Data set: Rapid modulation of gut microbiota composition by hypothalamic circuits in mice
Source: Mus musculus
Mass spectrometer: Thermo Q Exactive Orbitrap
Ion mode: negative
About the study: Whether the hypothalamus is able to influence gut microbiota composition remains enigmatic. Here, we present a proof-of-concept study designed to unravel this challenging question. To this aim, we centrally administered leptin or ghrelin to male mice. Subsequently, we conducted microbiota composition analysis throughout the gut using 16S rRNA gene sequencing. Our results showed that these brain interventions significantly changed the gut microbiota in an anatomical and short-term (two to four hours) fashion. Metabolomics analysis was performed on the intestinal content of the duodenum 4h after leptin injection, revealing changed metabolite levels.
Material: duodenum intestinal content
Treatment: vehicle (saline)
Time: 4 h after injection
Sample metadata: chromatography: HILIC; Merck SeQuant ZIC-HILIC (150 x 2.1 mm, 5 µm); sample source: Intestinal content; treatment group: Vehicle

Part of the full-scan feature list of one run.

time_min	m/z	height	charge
26.66	172.9588	8.1e4	-
26.66	205.8403	7.5e4	-
26.66	261.8128	7.1e4	-
26.66	136.9110	5.7e4	-
26.66	283.2640	5.7e4	-
26.66	138.8613	3.8e4	-
26.66	118.0172	3.5e4	-
26.66	183.8989	3.3e4	-
26.72	236.0052	3.6e4	-
26.72	281.2483	3.2e4	-
26.77	187.8709	9.7e4	-
26.77	128.8793	5.6e4	-
26.77	255.2328	5.3e4	-
26.77	266.9248	4.6e4	-
26.77	157.9717	4.3e4	-
26.77	173.0941	4.3e4	-
26.77	149.9988	4.2e4	-
26.77	181.9007	3.5e4	-
26.77	157.0517	2.9e4	-
26.83	224.8275	8.8e4	-
26.83	235.9264	5.3e4	-
26.83	175.9819	2.7e4	-
26.88	90.9812	3.3e5	-
26.88	217.8779	6.2e4	-
26.88	100.9344	5.4e4	-
26.88	260.8156	4.4e4	-
26.88	146.0834	4.3e4	-
26.88	271.2273	4.3e4	-
26.88	327.0949	3.2e4	-
26.88	127.8713	3.2e4	-
26.93	259.8159	5.5e5	-
26.93	267.8476	6.3e4	-
26.93	187.9350	5.8e4	-
26.93	447.2753	3.4e4	-
26.99	146.9608	9.3e4	-
26.99	90.9900	5.7e4	-
26.99	390.8539	4.9e4	-
26.99	311.2227	4.3e4	-
26.99	227.1410	3.7e4	-
26.99	186.8925	3.6e4	-
26.99	336.8159	3.2e4	-
26.99	135.0519	3.1e4	-
26.99	188.8586	2.9e4	-
26.99	185.0575	2.9e4	-
27.04	86.0001	5.5e5	-
27.04	91.0278	3.2e5	-
27.04	182.9819	2.2e5	-
27.04	218.8767	2.1e5	-
27.04	182.9809	1.6e5	-
27.04	320.8420	7.6e4	-
27.04	220.8735	7.2e4	-
27.04	125.8743	6.6e4	-
27.04	236.9535	5.4e4	-
27.04	265.9116	5.3e4	-
27.04	486.8764	4.5e4	-
27.04	172.9423	4.2e4	-
27.04	183.0555	4.1e4	-
27.04	280.8540	3.8e4	-
27.04	265.9506	3.1e4	-
27.04	160.8800	2.7e4	-
27.10	316.9102	5.7e4	-
27.10	328.2367	2.9e4	-
27.15	68.9958	5.7e5	-
27.15	374.8800	9.0e4	-
27.15	193.8548	6.4e4	-
27.15	154.9294	5.7e4	-
27.15	154.9995	4.6e4	-
27.15	365.8321	4.2e4	-
27.15	325.1843	4.1e4	-
27.15	255.0098	3.6e4	-
27.20	191.0105	3.2e4	-
27.26	91.0273	2.8e5	-
27.26	90.9805	2.6e5	-
27.26	363.8347	5.3e4	-
27.26	246.9272	4.9e4	-
27.26	182.9226	4.4e4	-
27.26	68.9943	3.8e4	-
27.26	183.8989	3.5e4	-
27.26	62.0014	2.8e4	-
27.31	146.9732	9.1e4	-
27.31	170.9453	7.5e4	-
27.31	183.0051	6.6e4	-
27.31	136.0295	4.0e4	-
27.36	235.9539	3.2e5	-
27.36	316.9212	2.7e5	-
27.36	187.9426	9.4e4	-
27.36	401.8989	9.4e4	-
27.36	210.9322	8.7e4	-
27.36	237.8615	8.0e4	-
27.36	62.9853	6.3e4	-
27.36	417.8728	6.1e4	-
27.36	182.8975	5.3e4	-
27.36	162.8473	4.4e4	-
27.36	299.9190	2.9e4	-
27.42	157.9773	1.7e5	-
27.42	264.8800	1.1e5	-
27.42	144.0466	5.1e4	-
27.42	220.9273	4.1e4	-
27.42	432.8388	3.6e4	-
27.42	299.9310	3.5e4	-
27.42	184.8951	3.1e4	-
27.42	295.9204	2.9e4	-
27.47	68.9958	7.1e5	-
27.47	182.9822	2.9e5	-
27.47	208.9351	2.6e5	-
27.47	232.9320	1.0e5	-
27.47	84.9437	5.1e4	-
27.47	275.9059	5.0e4	-
27.47	368.2805	4.2e4	-
27.47	204.9325	4.0e4	-
27.47	185.0939	3.8e4	-
27.47	202.9298	3.7e4	-
27.47	142.9974	3.6e4	-
27.47	176.8442	3.3e4	-
27.58	332.8953	1.1e5	-
27.58	347.8611	7.7e4	-
27.58	191.8631	4.2e4	-
27.58	184.0735	3.0e4	-
27.58	280.2367	2.6e4	-
27.63	231.9438	6.7e5	-
27.63	289.9020	1.9e5	-
27.63	235.8646	7.5e4	-
27.63	187.8726	7.4e4	-
27.63	159.8463	7.1e4	-
27.63	207.8375	6.4e4	-
27.63	112.9911	6.3e4	-
27.63	157.8729	4.6e4	-
27.63	224.0416	3.7e4	-
27.63	336.8160	3.7e4	-
27.63	226.0653	3.6e4	-
27.63	122.0010	3.6e4	-
27.63	780.3500	3.4e4	-
27.63	251.8385	3.3e4	-
27.63	229.0886	3.0e4	-
27.68	181.9481	9.8e4	-
27.68	291.8990	7.8e4	-
27.68	222.0270	3.3e4	-
27.74	91.0278	3.0e5	-
27.74	199.8057	2.3e5	-
27.74	262.8830	1.2e5	-
27.74	305.8762	7.9e4	-
27.74	183.0555	5.2e4	-
27.74	229.9376	5.0e4	-
27.74	265.8506	4.2e4	-
27.74	392.2810	3.0e4	-
27.74	260.8157	2.9e4	-
27.74	255.2327	2.6e4	-
27.79	183.0006	9.5e4	-
27.79	194.1043	4.9e4	-
27.79	261.8129	4.9e4	-
27.79	307.8731	4.5e4	-
27.79	338.8133	4.4e4	-
27.79	209.9348	4.0e4	-
27.79	172.0626	3.0e4	-
27.84	206.9224	1.4e5	-
27.84	92.0107	7.5e4	-
27.84	349.8581	5.7e4	-
27.84	179.0575	5.2e4	-
27.84	228.9026	3.7e4	-
27.84	134.8961	3.4e4	-
27.84	306.0764	3.2e4	-
27.90	91.0277	2.6e5	-
27.90	61.9904	6.7e4	-
27.90	450.2859	3.9e4	-
27.90	210.8431	3.8e4	-
27.90	190.0552	3.4e4	-
27.90	73.0296	3.2e4	-
27.95	223.9006	8.9e4	-
27.95	216.8817	6.8e4	-
27.95	286.1409	2.9e4	-
27.95	61.9751	2.5e4	-
28.00	191.9296	4.8e4	-
28.00	124.0416	3.7e4	-
28.00	233.9305	3.3e4	-
28.00	127.0526	2.8e4	-
28.06	197.8087	5.4e5	-
28.06	195.8116	3.9e5	-
28.06	154.9998	8.5e4	-
28.06	119.9501	4.4e4	-
28.06	193.8550	3.9e4	-
28.06	272.9116	3.9e4	-
28.06	432.8383	3.3e4	-
28.11	154.0158	3.2e4	-
28.11	158.0106	3.1e4	-
28.16	162.0572	4.8e4	-
28.16	156.0677	4.0e4	-
28.16	328.2362	3.0e4	-
28.22	132.0315	8.3e4	-
28.22	280.8541	6.2e4	-
28.22	91.0294	5.1e4	-
28.22	177.9140	3.7e4	-
28.22	315.8337	3.5e4	-
28.22	269.0885	2.6e4	-
28.27	106.0058	5.0e4	-
28.27	182.9245	4.9e4	-
28.32	182.9819	3.3e5	-
28.32	91.0277	2.9e5	-
28.32	91.0145	8.7e4	-
28.32	322.8389	7.5e4	-
28.32	90.9930	6.8e4	-
